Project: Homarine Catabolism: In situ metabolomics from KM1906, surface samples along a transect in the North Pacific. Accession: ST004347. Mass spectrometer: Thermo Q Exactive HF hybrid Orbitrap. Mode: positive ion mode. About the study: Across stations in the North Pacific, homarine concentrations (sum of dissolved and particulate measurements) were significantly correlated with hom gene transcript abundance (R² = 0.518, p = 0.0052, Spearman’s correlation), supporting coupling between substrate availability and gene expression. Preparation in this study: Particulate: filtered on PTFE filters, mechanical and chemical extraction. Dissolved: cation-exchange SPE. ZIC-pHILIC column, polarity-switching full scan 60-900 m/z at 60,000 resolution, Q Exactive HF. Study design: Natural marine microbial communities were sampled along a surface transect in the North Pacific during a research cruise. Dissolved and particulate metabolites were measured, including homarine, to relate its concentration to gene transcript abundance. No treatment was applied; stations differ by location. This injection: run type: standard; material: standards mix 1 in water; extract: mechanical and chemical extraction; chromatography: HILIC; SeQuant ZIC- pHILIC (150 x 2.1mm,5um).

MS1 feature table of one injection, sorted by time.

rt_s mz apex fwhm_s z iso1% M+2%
113 210.113 6.8e4 8 - - -
113 73.040 2.0e4 11 - - -
113 202.217 2.0e4 9 - - -
114 233.915 3.4e4 98 - - -
114 344.228 2.9e4 12 - - -
114 154.123 2.3e4 51 - - -
114 239.128 2.0e4 11 - - -
115 302.196 7.0e4 9 - - -
115 111.117 4.6e4 7 - - -
115 206.043 3.1e4 6 - - -
115 275.176 3.0e4 7 - - -
115 223.046 2.8e4 5 - - -
115 357.968 2.4e4 28 - - -
115 462.213 2.0e4 6 - - -
116 268.104 3.5e4 6 - - -
117 212.165 6.4e4 11 - - -
117 186.185 3.0e4 37 - - -
117 126.092 2.6e4 41 - - -
117 416.240 2.2e4 6 - - -
117 200.201 2.0e4 12 - - -
117 101.108 2.0e4 16 - - -
117 152.107 1.9e4 14 - - -
118 230.175 4.7e4 14 - - -
118 300.202 4.7e4 8 - - -
118 60.058 2.8e4 25 - - -
118 172.153 2.0e4 26 - - -
118 213.114 1.9e4 18 - - -
119 137.060 9.7e4 8 - - -
119 192.160 8.8e4 8 - - -
119 141.984 7.4e4 254 - - -
119 143.107 6.2e4 8 - - -
119 185.117 5.4e4 10 - - -
119 179.070 5.1e4 9 - - -
119 356.280 3.4e4 75 - - -
119 107.086 3.4e4 47 - - -
119 428.276 2.6e4 41 - - -
119 137.107 2.1e4 22 - - -
119 354.337 2.1e4 6 - - -
119 107.967 1.9e4 6 - - -
119 189.149 1.9e4 5 - - -
120 263.052 9.7e4 6 - - -
120 152.042 4.8e4 6 - - -
120 173.024 2.8e4 5 - - -
120 227.201 2.7e4 107 - - -
120 186.149 2.2e4 17 - - -
120 160.023 1.9e4 23 - - -
121 167.107 9.6e4 9 - - -
121 248.186 6.4e4 7 - - -
121 185.154 2.8e4 35 - - -
121 460.270 2.3e4 7 - - -
121 126.066 2.0e4 16 - - -
121 337.330 2.0e4 24 - - -
121 153.127 1.9e4 5 - - -
122 239.149 7.9e4 7 - - -
122 195.069 4.1e4 6 - - -
122 256.176 3.9e4 6 - - -
122 85.065 2.8e4 10 - - -
122 149.096 2.5e4 7 - - -
123 266.139 4.3e4 11 - - -
123 240.232 2.5e4 16 - - -
123 130.065 2.3e4 31 - - -
123 123.117 2.3e4 9 - - -
123 384.978 2.0e4 7 - - -
123 182.118 2.0e4 6 - - -
124 174.149 3.8e4 8 - - -
124 101.079 1.9e4 6 - - -
124 213.160 1.9e4 10 - - -
125 217.155 7.4e4 9 - - -
125 663.454 3.1e4 36 - - -
125 60.058 2.7e4 6 - - -
125 152.128 2.3e4 5 - - -
125 234.206 2.2e4 6 - - -
125 208.021 2.0e4 20 - - -
125 127.075 2.0e4 64 - - -
125 411.989 1.9e4 6 - - -
126 189.114 7.0e4 22 - - -
126 235.913 3.8e4 19 - - -
126 398.994 3.1e4 116 - - -
126 262.144 2.8e4 43 - - -
126 222.950 2.1e4 9 - - -
127 306.181 2.6e4 17 - - -
127 98.061 2.3e4 46 - - -
127 200.165 1.9e4 7 - - -
128 192.991 6.3e4 6 - - -
128 198.149 5.9e4 7 - - -
128 148.097 5.8e4 7 - - -
128 216.160 4.0e4 8 - - -
128 212.149 3.1e4 6 - - -
128 394.353 2.4e4 60 - - -
128 240.171 2.3e4 10 - - -
128 170.997 2.2e4 13 - - -
128 482.406 1.9e4 13 - - -
129 138.091 4.4e4 11 - - -
129 275.278 2.1e4 11 - - -
130 384.359 4.5e4 60 - - -
130 157.086 2.8e4 4 - - -
130 339.088 2.2e4 25 - - -
131 198.053 9.1e4 6 - - -
131 226.084 5.2e4 6 - - -
131 222.053 3.9e4 4 - - -
131 229.072 2.0e4 6 - - -
132 148.061 5.7e4 5 - - -
132 200.237 2.3e4 30 - - -
133 100.022 6.0e4 5 - - -
133 316.285 4.8e4 7 - - -
133 204.123 4.5e4 6 - - -
133 211.108 3.9e4 14 - - -
133 227.974 3.6e4 5 - - -
133 216.095 3.0e4 67 - - -
133 119.030 2.8e4 4 - - -
133 153.077 2.7e4 46 - - -
133 165.139 2.5e4 21 - - -
133 170.154 2.4e4 134 - - -
133 416.374 2.4e4 32 - - -
133 190.098 2.4e4 6 - - -
133 208.155 2.3e4 6 - - -
133 183.102 2.2e4 9 - - -
133 167.987 2.0e4 20 - - -
134 368.425 1.0e5 19 1 33 -
134 227.175 9.4e4 7 - - -
134 368.013 9.0e4 5 - - -
134 330.191 8.6e4 6 - - -
134 101.006 7.9e4 4 - - -
134 261.121 7.4e4 6 - - -
134 155.107 6.5e4 6 - - -
134 119.032 6.4e4 5 - - -
134 244.264 4.4e4 40 - - -
134 256.166 4.4e4 6 - - -
134 225.135 3.6e4 6 - - -
134 193.134 3.3e4 17 - - -
134 258.279 2.9e4 8 - - -
134 340.394 2.8e4 9 - - -
134 232.155 2.6e4 6 - - -
134 109.065 2.5e4 54 - - -
134 242.175 2.4e4 5 - - -
134 399.358 2.4e4 11 - - -
134 261.243 2.4e4 82 - - -
134 187.144 2.2e4 11 - - -
134 316.304 2.1e4 10 - - -
135 149.027 1.0e5 3 - - -
135 230.248 1.0e5 47 - - -
135 233.059 9.4e4 4 - - -
135 184.108 9.4e4 6 - - -
135 248.164 6.3e4 6 - - -
135 240.072 6.0e4 3 - - -
135 231.124 5.9e4 6 - - -
135 280.139 5.9e4 5 - - -
135 179.036 5.4e4 4 - - -
135 159.030 5.4e4 5 - - -
135 228.123 5.3e4 4 - - -
135 125.082 5.1e4 7 - - -
135 89.060 3.9e4 58 - - -
135 156.102 3.3e4 13 - - -
135 140.034 3.1e4 8 - - -
135 166.086 3.1e4 23 - - -
135 152.071 3.0e4 4 - - -
135 227.309 2.8e4 20 - - -
135 142.086 2.8e4 26 - - -
135 131.163 2.6e4 69 - - -
135 288.253 2.5e4 61 - - -
135 251.223 2.3e4 21 - - -
135 198.113 2.2e4 32 - - -
135 260.186 2.2e4 7 - - -
136 101.042 9.5e4 4 - - -
136 206.140 6.5e4 6 - - -
136 187.025 5.9e4 4 - - -
136 154.086 4.4e4 7 - - -
136 173.129 2.8e4 14 - - -
136 93.070 2.2e4 9 - - -
136 127.112 2.2e4 26 - - -
136 276.157 2.2e4 6 - - -
136 169.086 2.0e4 13 - - -
136 182.191 2.0e4 45 - - -
137 98.072 9.3e4 9 - - -
137 69.045 8.7e4 73 - - -
137 188.128 7.5e4 8 - - -
137 330.264 4.5e4 17 - - -
137 101.060 3.0e4 27 - - -
137 139.075 2.6e4 54 - - -
137 137.108 2.0e4 19 - - -
137 172.116 9.2e4 84 - - -
137 170.118 8.6e4 8 - - -
137 172.097 4.5e4 26 - - -
137 60.058 4.0e4 10 - - -
137 340.349 3.6e4 123 - - -
137 231.251 2.0e4 12 - - -
138 315.301 8.3e4 15 - - -
138 233.186 5.1e4 6 - - -
138 124.112 3.7e4 7 - - -
138 147.081 3.2e4 18 - - -
138 166.050 2.9e4 51 - - -
138 278.903 2.6e4 12 - - -
138 235.081 2.5e4 80 - - -
138 474.894 2.3e4 40 - - -
138 133.134 2.2e4 22 - - -
138 210.930 2.0e4 17 - - -
138 137.065 1.9e4 22 - - -
139 208.935 4.2e4 48 - - -
139 188.948 2.6e4 87 - - -
139 222.950 2.2e4 19 - - -
